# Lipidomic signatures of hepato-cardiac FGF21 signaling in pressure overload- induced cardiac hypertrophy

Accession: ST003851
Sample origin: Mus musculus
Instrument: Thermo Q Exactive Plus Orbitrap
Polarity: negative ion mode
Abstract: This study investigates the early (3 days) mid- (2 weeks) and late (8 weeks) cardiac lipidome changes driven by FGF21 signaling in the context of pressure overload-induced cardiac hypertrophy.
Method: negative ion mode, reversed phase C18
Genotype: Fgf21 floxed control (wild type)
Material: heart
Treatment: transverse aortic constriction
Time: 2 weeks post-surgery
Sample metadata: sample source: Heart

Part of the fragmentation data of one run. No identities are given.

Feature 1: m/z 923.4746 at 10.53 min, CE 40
78.957 100
187.892 13
375.249 9
464.315 12
465.315 10
521.236 12
523.251 13
539.242 26
567.239 50
831.465 9

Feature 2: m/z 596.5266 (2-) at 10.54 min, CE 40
237.224 10
251.237 10
294.280 38
324.267 11
496.317 9
550.522 100
921.675 9

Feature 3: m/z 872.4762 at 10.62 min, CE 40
78.957 100
97.930 29
113.925 19
177.897 35
194.900 51
267.270 21
528.238 28
812.433 14
854.470 19
872.471 50

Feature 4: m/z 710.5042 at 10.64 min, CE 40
62.903 5
72.101 5
115.919 100
116.928 5
125.909 5
158.974 28
241.990 6
447.684 6
619.356 6

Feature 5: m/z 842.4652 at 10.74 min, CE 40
78.957 100
99.924 29
179.892 28
196.895 38
279.233 34
283.265 38
327.234 30
774.544 40
782.420 29
842.471 84

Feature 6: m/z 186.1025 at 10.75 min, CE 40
72.019 4
88.882 5
92.994 5
116.994 8
158.892 6
166.991 6
170.072 21
186.103 100

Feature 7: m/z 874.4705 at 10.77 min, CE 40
78.957 100
99.924 32
115.919 16
179.891 35
196.894 53
267.269 17
530.234 29
814.426 19
856.458 17
874.471 43

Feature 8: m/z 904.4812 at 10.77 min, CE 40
78.957 100
99.924 33
115.919 32
179.891 19
196.894 46
297.279 27
560.246 24
844.442 24
886.476 20
904.485 48

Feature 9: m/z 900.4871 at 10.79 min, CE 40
78.958 100
99.924 34
131.900 19
179.892 42
196.895 50
251.894 25
774.257 24
840.454 24
882.483 29
900.485 73

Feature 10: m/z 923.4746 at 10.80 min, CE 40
78.957 100
170.889 10
187.892 11
464.316 10
465.321 8
521.233 11
523.249 16
539.243 27
567.240 52
831.460 23

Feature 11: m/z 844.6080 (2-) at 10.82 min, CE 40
134.679 3
279.232 50
281.248 22
295.264 23
297.279 21
609.636 3
724.824 3
776.551 7
784.446 6
784.588 100

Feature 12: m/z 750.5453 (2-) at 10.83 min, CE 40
140.010 4
196.037 5
237.222 4
239.237 4
303.232 19
331.265 100
418.271 4
436.284 16
750.546 99
1120.588 4

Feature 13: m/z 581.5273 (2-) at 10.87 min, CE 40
162.762 53
193.446 60
234.403 49
342.717 59
473.802 51
487.074 52
535.519 100

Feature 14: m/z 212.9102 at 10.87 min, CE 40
68.994 4
112.984 4
118.923 100
144.990 4
164.996 6
173.001 3
192.990 11
212.911 25

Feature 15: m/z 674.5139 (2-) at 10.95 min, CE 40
227.201 4
255.233 100
418.271 3
436.284 6
674.516 43

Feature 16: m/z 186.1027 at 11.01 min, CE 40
70.059 3
92.994 3
99.924 9
115.919 14
127.888 5
142.897 3
145.076 4
158.892 3
170.071 16
186.103 100

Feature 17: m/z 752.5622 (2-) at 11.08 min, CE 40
140.010 6
303.234 5
304.236 3
331.265 99
420.289 4
438.298 11
645.560 3
752.561 100
980.735 3
1141.691 3

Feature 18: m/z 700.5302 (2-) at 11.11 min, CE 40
140.011 4
239.239 3
255.233 100
281.249 91
323.393 4
436.286 7
436.561 3
462.297 5
700.531 85

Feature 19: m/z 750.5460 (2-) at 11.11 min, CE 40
140.010 5
196.037 9
259.245 5
267.270 4
303.232 76
331.264 19
446.304 4
464.314 15
750.546 100
1211.792 4

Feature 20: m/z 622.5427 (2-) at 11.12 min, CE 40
101.385 11
110.909 11
117.854 11
174.111 11
244.272 12
322.311 36
576.536 100
1087.162 16
1102.515 18

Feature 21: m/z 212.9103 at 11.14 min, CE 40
68.994 4
112.984 5
116.994 4
118.923 100
144.990 4
164.996 6
173.001 3
192.990 11
212.910 24

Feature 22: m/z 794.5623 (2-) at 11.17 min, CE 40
140.010 7
283.265 20
284.268 26
285.268 10
286.261 4
329.249 22
330.253 34
331.254 16
333.280 6
794.564 100

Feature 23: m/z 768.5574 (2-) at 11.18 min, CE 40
140.010 8
196.037 5
279.233 14
281.247 6
283.263 46
304.235 4
305.248 100
309.280 19
700.530 6
768.556 95

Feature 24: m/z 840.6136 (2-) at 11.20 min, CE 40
303.232 37
494.364 11
780.593 100

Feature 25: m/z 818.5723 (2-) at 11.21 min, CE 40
140.010 7
267.232 5
269.249 12
281.249 34
283.264 60
295.264 7
355.266 62
635.932 5
758.572 60
818.573 100

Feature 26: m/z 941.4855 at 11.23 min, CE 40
78.957 100
196.037 13
270.968 8
283.263 14
480.306 7
539.241 23
555.236 8
583.234 39
629.222 8
849.472 22

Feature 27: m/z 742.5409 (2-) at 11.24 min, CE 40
115.919 4
140.011 5
196.037 4
279.232 100
283.264 43
480.309 3
742.541 65
838.279 3
892.423 3
1133.248 4

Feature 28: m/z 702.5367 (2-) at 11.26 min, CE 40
140.011 5
196.038 5
255.234 30
256.236 24
257.240 12
281.248 49
282.251 59
283.254 30
702.538 100
884.384 4

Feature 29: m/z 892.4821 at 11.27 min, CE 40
78.957 100
99.924 33
115.919 16
179.892 21
196.894 46
283.265 28
546.231 24
832.438 16
874.468 23
892.488 50

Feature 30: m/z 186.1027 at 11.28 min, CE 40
61.987 2
70.058 2
99.924 3
115.920 16
116.994 5
142.869 2
142.897 2
145.076 6
170.072 18
186.103 100

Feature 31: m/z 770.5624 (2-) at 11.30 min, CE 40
140.010 5
196.037 4
279.232 7
283.264 22
284.268 21
285.270 9
305.248 47
306.252 61
307.255 23
770.563 100

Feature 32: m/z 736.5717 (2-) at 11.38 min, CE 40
122.998 10
124.006 30
125.961 5
136.006 3
190.054 3
206.048 3
429.190 2
736.573 100
1025.894 2
1100.920 2

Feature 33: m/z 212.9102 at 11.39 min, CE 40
68.994 4
112.984 4
116.994 4
118.923 100
144.990 3
172.985 3
173.001 4
192.990 10
193.008 3
212.910 26

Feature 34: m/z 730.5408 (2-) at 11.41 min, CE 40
247.886 4
255.234 7
267.233 27
269.248 39
281.248 100
283.264 9
295.264 6
592.900 4
730.541 74
1155.622 4

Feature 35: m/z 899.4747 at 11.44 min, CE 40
78.957 100
119.985 7
155.901 11
464.317 10
519.215 10
521.233 9
523.248 16
539.240 23
567.239 54
807.471 21

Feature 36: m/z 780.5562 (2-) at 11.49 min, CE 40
140.010 9
196.037 4
205.488 3
226.683 4
297.280 65
303.232 93
317.248 6
494.324 8
620.033 3
780.558 100

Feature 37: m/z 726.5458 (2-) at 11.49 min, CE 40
140.010 4
279.233 19
281.248 100
462.300 5
726.547 47

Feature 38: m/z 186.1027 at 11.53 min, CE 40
92.995 3
97.930 2
99.924 3
115.919 3
116.994 5
145.076 4
158.891 3
170.071 19
186.103 100

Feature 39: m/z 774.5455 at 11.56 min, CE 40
78.081 9
78.957 45
87.899 10
283.245 41
327.233 100
464.314 32
511.620 10
549.737 13
774.549 41

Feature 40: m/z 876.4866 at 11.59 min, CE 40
78.957 100
99.924 26
114.948 11
115.919 22
116.927 32
179.891 36
196.894 50
267.270 12
858.476 26
876.481 62

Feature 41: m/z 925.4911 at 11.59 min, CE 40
78.957 100
139.907 9
187.892 14
279.084 8
521.236 11
523.249 20
539.240 22
567.240 66
720.926 9
833.481 20

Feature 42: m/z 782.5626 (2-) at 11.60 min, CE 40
140.010 6
259.245 3
297.280 19
298.283 26
299.287 10
303.232 35
304.236 42
305.239 19
564.231 3
782.563 100

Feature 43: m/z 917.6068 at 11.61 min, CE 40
115.919 100
116.927 3
158.974 28

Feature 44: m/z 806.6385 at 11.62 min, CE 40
78.957 100
80.962 8
168.042 18
169.045 3
170.046 5
255.233 89
283.264 30
744.615 6
745.609 5
746.602 63

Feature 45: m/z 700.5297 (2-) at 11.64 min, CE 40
196.038 4
253.218 13
255.233 64
281.248 100
387.466 4
462.302 5
505.995 5
635.945 4
700.531 85
1046.629 4

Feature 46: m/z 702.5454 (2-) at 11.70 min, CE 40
140.010 3
255.233 100
281.248 27
446.303 3
464.313 4
702.547 69
855.653 3

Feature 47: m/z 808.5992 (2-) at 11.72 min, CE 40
255.233 50
256.237 43
257.239 14
283.264 18
284.267 20
285.271 9
746.579 4
747.578 7
748.579 100

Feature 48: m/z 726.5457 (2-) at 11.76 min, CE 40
140.010 6
196.037 6
279.233 27
281.248 100
307.264 63
348.988 4
436.281 4
462.301 6
726.547 94
846.103 4

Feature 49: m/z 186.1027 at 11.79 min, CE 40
54.936 2
92.994 2
99.924 4
115.919 4
116.994 3
142.897 2
145.076 5
166.992 2
170.071 19
186.103 100

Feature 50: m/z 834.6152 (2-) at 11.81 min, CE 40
255.232 16
256.237 11
281.248 23
282.252 21
283.263 23
309.280 14
310.282 18
311.287 8
773.592 8
774.594 100

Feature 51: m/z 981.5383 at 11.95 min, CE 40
89.924 17
90.922 44
90.932 91
91.930 79
93.945 20
107.925 21
109.940 23
149.936 100
192.928 22
193.926 63

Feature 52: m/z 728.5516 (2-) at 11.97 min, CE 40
111.479 3
140.011 6
279.232 64
280.236 76
281.240 36
465.319 4
466.322 6
728.554 100
922.512 3
952.636 3

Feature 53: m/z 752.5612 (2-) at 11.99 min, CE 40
140.010 5
259.242 4
266.555 3
279.232 9
303.233 72
304.237 5
307.265 5
448.320 3
466.329 15
752.561 100

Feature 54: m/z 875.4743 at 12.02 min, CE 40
78.957 100
168.883 6
187.891 9
244.265 6
297.161 7
521.232 9
523.246 15
539.242 19
567.237 61
783.468 31

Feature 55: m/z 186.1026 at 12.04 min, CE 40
92.994 2
97.930 3
111.017 2
116.994 3
142.897 3
145.076 4
146.881 2
158.892 3
170.072 18
186.103 100

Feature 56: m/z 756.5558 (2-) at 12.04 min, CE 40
140.011 4
279.233 100
279.264 5
293.249 4
297.279 38
356.256 3
494.330 4
677.245 3
756.557 71
931.404 3

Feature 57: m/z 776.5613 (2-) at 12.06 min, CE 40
140.010 6
164.811 3
196.037 5
267.269 5
285.258 3
303.232 3
329.249 77
464.314 11
776.562 100
1121.240 4

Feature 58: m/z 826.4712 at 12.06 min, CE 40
78.957 82
99.924 21
115.919 18
116.927 17
141.959 19
179.892 30
196.895 46
400.966 14
766.425 39
826.474 100

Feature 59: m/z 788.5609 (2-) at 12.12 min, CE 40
140.010 7
196.038 5
210.265 4
281.249 6
281.285 6
283.241 18
327.233 73
460.322 8
478.330 16
788.561 100

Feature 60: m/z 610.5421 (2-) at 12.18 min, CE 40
308.296 24
525.771 14
564.537 100
971.331 14
1044.323 15
